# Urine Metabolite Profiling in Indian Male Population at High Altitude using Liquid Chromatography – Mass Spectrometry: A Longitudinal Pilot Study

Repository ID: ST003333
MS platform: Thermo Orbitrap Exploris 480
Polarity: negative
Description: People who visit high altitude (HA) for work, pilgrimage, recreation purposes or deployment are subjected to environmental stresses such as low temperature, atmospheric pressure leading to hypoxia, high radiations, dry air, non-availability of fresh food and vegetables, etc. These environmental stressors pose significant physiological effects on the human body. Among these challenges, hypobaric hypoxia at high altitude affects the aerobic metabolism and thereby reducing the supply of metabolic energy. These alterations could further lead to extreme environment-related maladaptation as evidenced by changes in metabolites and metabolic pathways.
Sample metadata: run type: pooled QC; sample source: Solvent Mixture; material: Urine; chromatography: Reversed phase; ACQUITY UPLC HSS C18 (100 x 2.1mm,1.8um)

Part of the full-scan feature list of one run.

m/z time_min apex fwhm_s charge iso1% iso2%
779.295 6.44 2.1e6 4 - - -
737.285 6.44 1.9e6 5 - - -
807.326 6.44 1.9e6 6 - - -
415.032 6.46 1.3e7 7 1 20 -
585.126 6.46 1.2e7 6 1 24 -
255.123 6.46 9.2e6 5 - - -
427.159 6.46 7.7e6 15 - - -
273.133 6.46 7.7e6 5 - - -
342.154 6.46 4.9e6 4 - - -
386.126 6.46 4.6e6 6 - - -
377.143 6.46 4.0e6 5 - - -
303.090 6.46 3.3e6 6 - - -
234.973 6.46 3.3e6 7 - - -
360.111 6.46 3.3e6 5 - - -
819.327 6.46 2.1e6 6 - - -
402.183 6.46 2.1e6 15 - - -
615.137 6.47 1.1e7 6 1 33 -
248.092 6.47 1.0e7 5 1 14 -
343.138 6.47 8.9e6 6 1 19 -
361.059 6.47 8.5e6 6 - - -
355.102 6.47 6.9e6 7 - - -
262.111 6.47 6.8e6 6 - - -
394.095 6.47 3.3e6 5 - - -
439.105 6.47 2.8e6 4 - - -
588.246 6.47 2.6e6 5 - - -
320.116 6.47 2.4e6 18 - - -
311.076 6.47 2.1e6 6 - - -
392.173 6.47 2.1e6 9 - - -
236.092 6.49 1.5e7 4 1 14 -
349.149 6.49 1.1e7 5 - - -
332.116 6.49 7.8e6 7 1 11 -
405.048 6.49 7.8e6 6 - - -
257.048 6.49 6.5e6 8 - - -
549.166 6.49 6.5e6 5 - - -
390.158 6.49 5.2e6 5 - - -
278.102 6.49 4.6e6 4 - - -
405.121 6.49 4.5e6 5 - - -
251.012 6.49 3.9e6 5 - - -
383.097 6.49 3.7e6 14 - - -
357.154 6.49 3.2e6 20 - - -
306.994 6.49 2.2e6 5 - - -
378.158 6.49 2.1e6 8 - - -
287.149 6.51 1.5e7 9 - - -
472.236 6.51 9.6e6 4 - - -
457.170 6.51 7.2e6 8 1 23 -
474.251 6.51 6.4e6 4 - - -
491.192 6.51 6.1e6 5 1 23 -
334.132 6.51 5.5e6 5 - - -
279.053 6.51 5.5e6 5 - - -
346.132 6.51 4.7e6 9 - - -
309.100 6.51 4.0e6 5 - - -
384.111 6.51 3.4e6 4 - - -
381.118 6.51 3.4e6 25 - - -
206.081 6.51 3.2e6 4 - - -
627.173 6.51 3.0e6 5 - - -
291.108 6.51 2.8e6 7 - - -
271.064 6.53 1.5e7 6 - - -
285.133 6.53 1.5e7 7 1 14 -
195.066 6.53 1.4e7 5 - - -
229.017 6.53 1.4e7 6 - - -
453.175 6.53 6.0e6 5 - - -
394.152 6.53 5.5e6 5 - - -
370.131 6.53 4.9e6 5 - - -
362.163 6.53 4.6e6 6 - - -
127.076 6.53 3.6e6 6 - - -
368.170 6.53 3.1e6 5 - - -
371.134 6.53 2.3e6 20 - - -
351.107 6.53 2.2e6 13 - - -
369.081 6.54 1.4e7 4 - - -
369.118 6.54 1.3e7 5 - - -
303.098 6.54 1.2e7 4 - - -
387.110 6.54 8.0e6 5 - - -
413.107 6.54 7.5e6 3 - - -
167.071 6.54 5.6e6 4 - - -
229.107 6.54 5.2e6 10 - - -
243.032 6.54 3.8e6 8 - - -
344.116 6.54 3.5e6 12 - - -
165.055 6.54 3.3e6 5 - - -
319.131 6.54 3.1e6 4 - - -
250.968 6.54 3.1e6 5 - - -
193.050 6.54 3.0e6 6 - - -
208.061 6.54 2.1e6 7 - - -
297.006 6.54 2.1e6 5 - - -
227.128 6.56 7.9e6 16 - - -
273.006 6.56 7.5e6 5 - - -
477.175 6.56 7.2e6 5 - - -
313.165 6.56 7.1e6 13 - - -
493.100 6.56 6.2e6 5 - - -
258.134 6.56 4.5e6 10 - - -
493.227 6.56 2.9e6 7 - - -
384.074 6.56 2.9e6 5 - - -
451.123 6.56 2.4e6 7 - - -
343.121 6.56 2.2e6 6 - - -
301.165 6.56 2.1e6 23 - - -
506.222 6.56 2.0e6 5 - - -
803.331 6.56 1.9e6 17 - - -
373.095 6.56 1.8e6 4 - - -
571.147 6.58 1.0e7 6 1 27 -
303.107 6.58 9.9e6 5 1 14 -
446.184 6.58 7.6e6 8 - - -
162.022 6.58 5.8e6 6 - - -
281.023 6.58 3.9e6 4 - - -
392.181 6.58 3.5e6 6 - - -
745.290 6.58 2.2e6 9 - - -
271.027 6.58 2.1e6 10 - - -
345.100 6.58 2.0e6 6 - - -
279.123 6.58 1.9e6 5 - - -
747.341 6.58 1.8e6 5 - - -
287.095 6.58 1.7e6 8 - - -
271.154 6.59 1.4e7 6 - - -
397.112 6.59 1.4e7 5 - - -
141.092 6.59 1.3e7 8 - - -
387.201 6.59 1.3e7 6 1 25 -
407.191 6.59 1.3e7 5 1 25 -
273.043 6.59 1.1e7 5 - - -
269.138 6.59 9.1e6 8 - - -
419.154 6.59 5.2e6 8 1 28 -
308.153 6.59 5.2e6 4 - - -
275.059 6.59 4.6e6 5 - - -
411.201 6.59 4.1e6 5 - - -
245.102 6.59 3.6e6 10 - - -
489.139 6.59 3.0e6 17 - - -
405.211 6.59 2.8e6 25 - - -
415.159 6.59 2.8e6 9 - - -
745.327 6.59 2.7e6 8 - - -
461.165 6.59 2.4e6 11 - - -
374.189 6.59 2.0e6 19 - - -
487.191 6.59 1.8e6 4 - - -
411.164 6.59 1.7e6 9 - - -
153.092 6.61 1.3e7 5 - - -
477.232 6.61 7.9e6 5 - - -
485.147 6.61 4.2e6 4 - - -
388.142 6.61 3.9e6 6 - - -
393.211 6.61 3.8e6 13 - - -
369.154 6.61 3.3e6 16 - - -
277.107 6.61 3.3e6 4 - - -
489.196 6.61 2.9e6 12 - - -
399.147 6.61 2.4e6 5 - - -
283.085 6.61 2.4e6 6 - - -
455.190 6.61 2.3e6 11 - - -
135.081 6.61 2.1e6 13 - - -
312.181 6.61 1.9e6 4 - - -
296.095 6.63 1.5e7 5 1 19 -
361.185 6.63 1.3e7 25 - - -
499.217 6.63 8.9e6 4 - - -
359.170 6.63 8.9e6 22 1 21 -
333.154 6.63 7.9e6 10 - - -
216.123 6.63 6.8e6 6 - - -
229.144 6.63 6.5e6 6 - - -
399.164 6.63 6.3e6 10 - - -
390.158 6.63 6.2e6 4 - - -
199.006 6.63 5.4e6 4 - - -
281.138 6.63 5.3e6 11 - - -
387.128 6.63 5.2e6 12 - - -
919.306 6.63 5.1e6 6 - - -
344.170 6.63 5.0e6 4 - - -
239.092 6.63 4.9e6 12 - - -
299.113 6.63 4.9e6 4 - - -
529.227 6.63 4.8e6 3 - - -
471.149 6.63 4.2e6 4 - - -
235.100 6.63 3.8e6 8 - - -
407.136 6.63 3.6e6 6 - - -
909.358 6.63 3.6e6 6 - - -
348.147 6.63 3.0e6 8 - - -
310.074 6.63 3.0e6 4 - - -
248.157 6.63 2.2e6 13 - - -
843.326 6.63 2.2e6 5 - - -
303.144 6.63 2.0e6 7 - - -
462.205 6.63 1.8e6 6 - - -
175.097 6.64 9.4e6 4 - - -
414.194 6.64 8.9e6 4 - - -
167.034 6.64 8.0e6 4 - - -
496.181 6.64 6.8e6 5 - - -
317.113 6.64 5.9e6 4 - - -
413.144 6.64 5.4e6 4 - - -
239.128 6.64 4.5e6 5 - - -
409.170 6.64 4.0e6 4 - - -
889.368 6.64 3.4e6 6 - - -
903.347 6.64 3.4e6 4 - - -
360.147 6.64 3.3e6 13 - - -
267.134 6.64 3.2e6 10 - - -
376.178 6.64 2.7e6 9 - - -
151.076 6.64 1.9e6 11 - - -
649.214 6.64 1.8e6 4 - - -
237.040 6.66 1.4e7 4 - - -
121.029 6.66 1.3e7 4 - - -
331.139 6.66 5.2e6 6 - - -
389.217 6.66 4.2e6 5 - - -
127.015 6.66 3.5e6 195 - - -
184.097 6.66 3.4e6 4 - - -
607.205 6.66 2.4e6 6 - - -
821.305 6.66 2.4e6 7 - - -
547.274 6.66 2.2e6 9 - - -
367.138 6.66 2.0e6 11 - - -
339.107 6.66 1.9e6 8 - - -
281.012 6.66 1.8e6 4 - - -
331.175 6.66 1.7e6 12 - - -
325.092 6.68 1.3e7 4 1 19 -
165.091 6.68 7.9e6 5 - - -
695.256 6.68 6.7e6 4 - - -
292.118 6.68 6.5e6 4 - - -
189.113 6.68 5.7e6 6 - - -
491.211 6.68 5.4e6 6 - - -
217.144 6.68 5.2e6 9 - - -
289.074 6.68 4.9e6 4 - - -
677.246 6.68 4.7e6 4 - - -
685.215 6.68 4.5e6 5 - - -
397.149 6.68 3.6e6 5 - - -
280.118 6.68 3.6e6 4 - - -
362.189 6.68 3.2e6 24 - - -
246.047 6.68 3.1e6 4 - - -
398.116 6.68 3.1e6 11 - - -
317.196 6.68 2.8e6 15 - - -
553.100 6.68 2.4e6 4 - - -
621.220 6.68 2.0e6 5 - - -
691.262 6.68 1.8e6 5 - - -
327.144 6.68 1.7e6 9 - - -
287.149 6.69 1.5e7 5 1 13 -
142.066 6.69 1.5e7 4 - - -
349.185 6.69 1.4e7 13 1 19 -
168.045 6.69 9.0e6 4 - - -
528.189 6.69 5.8e6 7 - - -
591.210 6.69 5.5e6 5 - - -
256.118 6.69 4.4e6 3 - - -
771.305 6.69 4.4e6 6 - - -
248.989 6.69 4.4e6 4 - - -
303.053 6.69 3.8e6 6 - - -
865.309 6.69 3.4e6 5 - - -
631.204 6.69 2.6e6 6 - - -
473.165 6.69 2.5e6 11 - - -
777.352 6.69 1.9e6 5 - - -
727.243 6.69 1.8e6 14 - - -
813.316 6.69 1.7e6 5 - - -
373.149 6.71 1.3e7 15 1 20 -
315.098 6.71 1.2e7 4 - - -
160.076 6.71 9.2e6 4 - - -
187.097 6.71 7.8e6 3 - - -
785.321 6.71 6.8e6 5 - - -
271.118 6.71 6.2e6 5 - - -
493.227 6.71 5.2e6 7 - - -
925.331 6.71 4.3e6 4 - - -
311.112 6.71 4.2e6 6 - - -
825.315 6.71 3.0e6 4 - - -
183.102 6.71 2.8e6 6 - - -
275.022 6.71 2.5e6 6 - - -
321.154 6.71 2.5e6 7 - - -
871.357 6.71 2.4e6 4 - - -
789.352 6.71 2.4e6 12 - - -
301.128 6.71 2.4e6 25 - - -
213.112 6.71 2.0e6 23 - - -
327.107 6.73 1.5e7 4 - - -
651.230 6.73 1.5e7 5 - - -
273.043 6.73 1.3e7 7 - - -
540.210 6.73 1.2e7 5 - - -
845.342 6.73 1.0e7 4 - - -
367.211 6.73 6.8e6 3 - - -
257.102 6.73 5.7e6 6 - - -
837.373 6.73 5.2e6 4 - - -
323.058 6.73 5.2e6 5 - - -
791.368 6.73 5.0e6 7 - - -
805.311 6.73 4.9e6 5 - - -
353.086 6.73 4.7e6 4 - - -
299.149 6.73 4.6e6 5 - - -
527.211 6.73 4.6e6 4 - - -
259.064 6.73 3.8e6 4 - - -
371.170 6.73 3.6e6 21 - - -
593.189 6.73 3.5e6 5 - - -
891.347 6.73 3.4e6 8 - - -
197.118 6.73 3.3e6 4 - - -
315.180 6.73 2.8e6 23 - - -
251.128 6.73 2.6e6 5 - - -
273.006 6.73 2.4e6 12 - - -
833.342 6.73 1.8e6 13 - - -
789.315 6.73 1.8e6 5 - - -
491.190 6.74 1.5e7 4 1 23 -
385.185 6.74 1.3e7 7 1 30 -
751.337 6.74 8.6e6 4 - - -
386.152 6.74 7.8e6 9 - - -
572.251 6.74 7.7e6 5 - - -
859.321 6.74 7.4e6 4 - - -
691.316 6.74 6.9e6 8 1 37 -
437.144 6.74 6.2e6 5 - - -
481.242 6.74 6.1e6 6 - - -
255.123 6.74 4.7e6 5 - - -
707.311 6.74 4.6e6 4 - - -
847.357 6.74 3.3e6 6 - - -
791.331 6.74 3.3e6 5 - - -
833.378 6.74 3.3e6 5 - - -
731.311 6.74 3.0e6 8 - - -
831.327 6.74 2.9e6 8 - - -
277.164 6.74 2.9e6 5 - - -
218.978 6.74 2.5e6 4 - - -
627.137 6.74 2.1e6 10 - - -
881.399 6.74 1.9e6 8 - - -
425.126 6.76 1.4e7 5 1 22 51
226.017 6.76 7.4e6 4 - - -
206.952 6.76 6.0e6 5 - - -
447.091 6.76 5.1e6 6 - - -
548.306 6.76 3.8e6 6 - - -
545.258 6.76 3.5e6 10 - - -
222.973 6.76 3.0e6 13 - - -
799.300 6.76 2.8e6 14 - - -
229.537 6.76 2.3e6 19 - - -
471.185 6.76 2.2e6 27 - - -
773.357 6.76 1.9e6 7 - - -
201.022 6.78 1.4e7 5 - - -
364.102 6.78 1.3e7 6 - - -
407.064 6.78 1.2e7 5 - - -
270.147 6.78 1.0e7 4 - - -
699.369 6.78 9.6e6 4 1 34 -
226.388 6.78 9.6e6 10 - - -
276.087 6.78 9.5e6 4 - - -
629.291 6.78 7.7e6 4 - - -
251.139 6.78 7.7e6 6 - - -
473.201 6.78 7.7e6 19 - - -
429.048 6.78 7.5e6 6 - - -
435.222 6.78 7.3e6 4 - - -
653.327 6.78 6.7e6 4 - - -
207.149 6.78 6.6e6 3 - - -
341.123 6.78 5.9e6 4 - - -
645.358 6.78 5.9e6 4 - - -
631.342 6.78 5.8e6 5 - - -
137.024 6.78 5.7e6 4 - - -
515.204 6.78 5.5e6 4 - - -
489.232 6.78 5.1e6 7 - - -
751.399 6.78 5.1e6 4 - - -
701.348 6.78 5.1e6 4 - - -
145.061 6.78 4.9e6 5 - - -
643.342 6.78 4.3e6 4 - - -
393.238 6.78 4.2e6 4 - - -
316.121 6.78 4.0e6 5 - - -
645.322 6.78 3.5e6 4 - - -
681.358 6.78 3.3e6 4 - - -
476.220 6.78 3.0e6 6 - - -
411.128 6.78 2.8e6 6 - - -
378.194 6.78 2.5e6 5 - - -
567.116 6.78 2.5e6 14 - - -
322.132 6.78 2.4e6 8 - - -
523.216 6.78 1.7e6 5 - - -
697.353 6.79 1.1e7 5 1 51 -
308.034 6.79 7.7e6 4 - - -
457.170 6.79 7.3e6 7 - - -
713.348 6.79 6.2e6 4 - - -
291.090 6.79 5.3e6 7 - - -
531.279 6.79 5.2e6 6 - - -
268.118 6.79 4.7e6 4 - - -
657.359 6.79 4.4e6 4 - - -
699.332 6.79 4.2e6 4 - - -
305.126 6.79 3.6e6 7 - - -
239.128 6.79 2.6e6 5 - - -
315.107 6.79 2.6e6 8 - - -
517.227 6.79 2.3e6 33 - - -
497.201 6.79 2.3e6 7 - - -
169.086 6.79 1.9e6 4 - - -
203.128 6.81 1.5e7 4 - - -
223.060 6.81 1.4e7 4 - - -
507.189 6.81 8.3e6 6 - - -
655.270 6.81 5.0e6 4 - - -
369.227 6.81 4.6e6 6 - - -
185.118 6.81 2.8e6 23 - - -
549.290 6.81 2.5e6 23 - - -
374.144 6.81 2.3e6 7 - - -
236.989 6.81 2.1e6 4 - - -
385.113 6.83 1.5e7 6 1 17 -
153.092 6.83 1.4e7 4 - - -
279.134 6.83 1.2e7 4 - - -
461.201 6.83 7.0e6 21 - - -
281.069 6.83 6.4e6 5 - - -
449.237 6.83 4.3e6 6 - - -
463.217 6.83 4.2e6 6 - - -
811.420 6.83 3.8e6 4 - - -
357.136 6.83 2.4e6 5 - - -
318.137 6.83 1.8e6 6 - - -
229.017 6.84 8.9e6 6 - - -
370.131 6.84 8.9e6 5 - - -
827.331 6.84 8.2e6 5 1 54 -
386.126 6.84 7.9e6 6 - - -
897.373 6.84 7.5e6 4 - - -
179.071 6.84 6.1e6 6 - - -
825.335 6.84 6.1e6 6 - - -
785.321 6.84 5.8e6 6 - - -
871.357 6.84 5.0e6 5 - - -
247.027 6.84 3.9e6 5 - - -
817.347 6.84 3.9e6 5 - - -
228.123 6.84 3.8e6 4 - - -
360.158 6.84 3.6e6 5 - - -
381.100 6.84 2.5e6 4 - - -
843.326 6.84 2.2e6 4 - - -
458.210 6.84 1.9e6 9 - - -
783.305 6.84 1.9e6 7 - - -
334.132 6.86 1.5e7 8 - - -
347.170 6.86 1.1e7 6 - - -
229.035 6.86 1.1e7 20 - - -
396.111 6.86 7.3e6 5 - - -
261.043 6.86 6.2e6 5 - - -
227.128 6.86 5.7e6 14 - - -
765.259 6.86 4.7e6 4 - - -
343.084 6.86 4.7e6 7 - - -
489.196 6.86 4.5e6 5 - - -
867.362 6.86 4.1e6 5 - - -
